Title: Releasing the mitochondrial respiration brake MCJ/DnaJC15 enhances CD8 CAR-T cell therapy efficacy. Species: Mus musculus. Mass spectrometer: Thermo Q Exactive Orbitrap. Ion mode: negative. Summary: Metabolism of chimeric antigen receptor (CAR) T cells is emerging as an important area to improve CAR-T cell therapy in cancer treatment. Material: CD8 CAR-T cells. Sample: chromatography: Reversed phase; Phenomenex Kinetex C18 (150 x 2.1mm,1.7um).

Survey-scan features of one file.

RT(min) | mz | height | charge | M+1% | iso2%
1.81 | 501.234 | 8.3e4 | - | - | -
1.81 | 547.276 | 6.4e4 | - | - | -
1.81 | 381.192 | 6.2e4 | - | - | -
1.81 | 272.159 | 6.2e4 | - | - | -
1.81 | 217.072 | 6.1e4 | - | - | -
1.81 | 168.067 | 5.5e4 | - | - | -
1.81 | 631.297 | 5.3e4 | - | - | -
1.82 | 295.155 | 5.9e5 | - | - | -
1.82 | 99.009 | 1.6e5 | - | - | -
1.82 | 531.245 | 1.3e5 | - | - | -
1.82 | 451.183 | 9.7e4 | - | - | -
1.82 | 288.153 | 9.5e4 | - | - | -
1.82 | 314.169 | 9.1e4 | - | - | -
1.82 | 457.244 | 6.9e4 | - | - | -
1.82 | 561.292 | 6.6e4 | - | - | -
1.82 | 427.234 | 6.6e4 | - | - | -
1.82 | 441.198 | 5.9e4 | - | - | -
1.82 | 603.302 | 5.4e4 | - | - | -
1.82 | 249.153 | 5.8e5 | 1 | 16 | -
1.82 | 362.970 | 4.0e5 | - | - | -
1.82 | 318.980 | 3.9e5 | - | - | -
1.82 | 285.171 | 3.3e5 | - | - | -
1.82 | 291.124 | 2.2e5 | - | - | -
1.82 | 255.106 | 1.5e5 | - | - | -
1.82 | 261.098 | 1.5e5 | - | - | -
1.82 | 181.051 | 1.3e5 | - | - | -
1.82 | 247.082 | 1.1e5 | - | - | -
1.82 | 300.044 | 8.6e4 | - | - | -
1.82 | 526.279 | 8.2e4 | - | - | -
1.82 | 598.263 | 7.9e4 | - | - | -
1.82 | 353.032 | 7.3e4 | - | - | -
1.82 | 183.139 | 7.3e4 | - | - | -
1.82 | 447.187 | 6.5e4 | - | - | -
1.82 | 487.219 | 6.5e4 | - | - | -
1.83 | 279.128 | 2.2e5 | - | - | -
1.83 | 161.046 | 1.5e5 | - | - | -
1.83 | 231.087 | 1.2e5 | - | - | -
1.83 | 161.064 | 6.9e4 | - | - | -
1.83 | 293.139 | 2.7e5 | - | - | -
1.83 | 165.056 | 2.5e5 | - | - | -
1.83 | 596.248 | 1.3e5 | - | - | -
1.83 | 265.144 | 1.2e5 | - | - | -
1.83 | 566.275 | 9.8e4 | - | - | -
1.83 | 413.202 | 7.3e4 | - | - | -
1.83 | 279.101 | 7.2e4 | - | - | -
1.83 | 293.179 | 7.0e4 | - | - | -
1.83 | 391.234 | 6.8e4 | - | - | -
1.83 | 471.260 | 5.8e4 | - | - | -
1.83 | 329.161 | 6.1e5 | - | - | -
1.83 | 303.145 | 5.8e5 | 1 | 16 | -
1.83 | 89.024 | 3.7e5 | - | - | -
1.83 | 168.103 | 2.5e5 | - | - | -
1.83 | 183.066 | 2.3e5 | - | - | -
1.83 | 582.269 | 1.7e5 | - | - | -
1.83 | 209.082 | 1.6e5 | - | - | -
1.83 | 93.001 | 1.4e5 | - | - | -
1.83 | 365.137 | 1.3e5 | - | - | -
1.83 | 325.148 | 1.1e5 | - | - | -
1.83 | 242.148 | 1.0e5 | - | - | -
1.83 | 339.003 | 1.0e5 | - | - | -
1.83 | 383.208 | 8.5e4 | - | - | -
1.83 | 119.035 | 6.9e4 | - | - | -
1.83 | 394.976 | 5.8e4 | - | - | -
1.84 | 299.044 | 5.7e5 | - | - | -
1.84 | 149.061 | 5.0e5 | - | - | -
1.84 | 269.122 | 3.9e5 | 1 | 19 | -
1.84 | 447.134 | 2.9e5 | - | - | -
1.84 | 175.080 | 2.4e5 | - | - | -
1.84 | 283.068 | 1.7e5 | - | - | -
1.84 | 580.253 | 1.2e5 | - | - | -
1.84 | 617.318 | 1.1e5 | - | - | -
1.84 | 261.171 | 9.6e4 | - | - | -
1.84 | 392.156 | 9.2e4 | - | - | -
1.84 | 542.274 | 8.3e4 | - | - | -
1.84 | 311.114 | 7.2e4 | - | - | -
1.84 | 100.934 | 6.8e4 | - | - | -
1.84 | 131.035 | 6.3e4 | - | - | -
1.84 | 363.060 | 6.0e4 | - | - | -
1.84 | 321.111 | 6.0e4 | - | - | -
1.84 | 412.967 | 5.5e5 | - | - | -
1.84 | 271.119 | 5.3e5 | 1 | 20 | -
1.84 | 368.977 | 3.2e5 | - | - | -
1.84 | 380.156 | 1.9e5 | - | - | -
1.84 | 160.936 | 1.6e5 | - | - | -
1.84 | 545.261 | 1.3e5 | - | - | -
1.84 | 243.087 | 1.2e5 | - | - | -
1.84 | 550.279 | 1.1e5 | - | - | -
1.84 | 259.191 | 1.1e5 | - | - | -
1.84 | 157.069 | 1.1e5 | - | - | -
1.84 | 293.080 | 1.1e5 | - | - | -
1.84 | 237.117 | 8.9e4 | - | - | -
1.84 | 98.949 | 7.4e4 | - | - | -
1.84 | 411.188 | 7.2e4 | - | - | -
1.84 | 399.239 | 7.2e4 | - | - | -
1.84 | 256.236 | 7.1e4 | - | - | -
1.84 | 301.041 | 7.1e4 | - | - | -
1.84 | 587.271 | 6.8e4 | - | - | -
1.84 | 594.232 | 5.7e4 | - | - | -
1.85 | 228.161 | 4.3e5 | - | - | -
1.85 | 377.182 | 2.9e5 | 1 | 23 | -
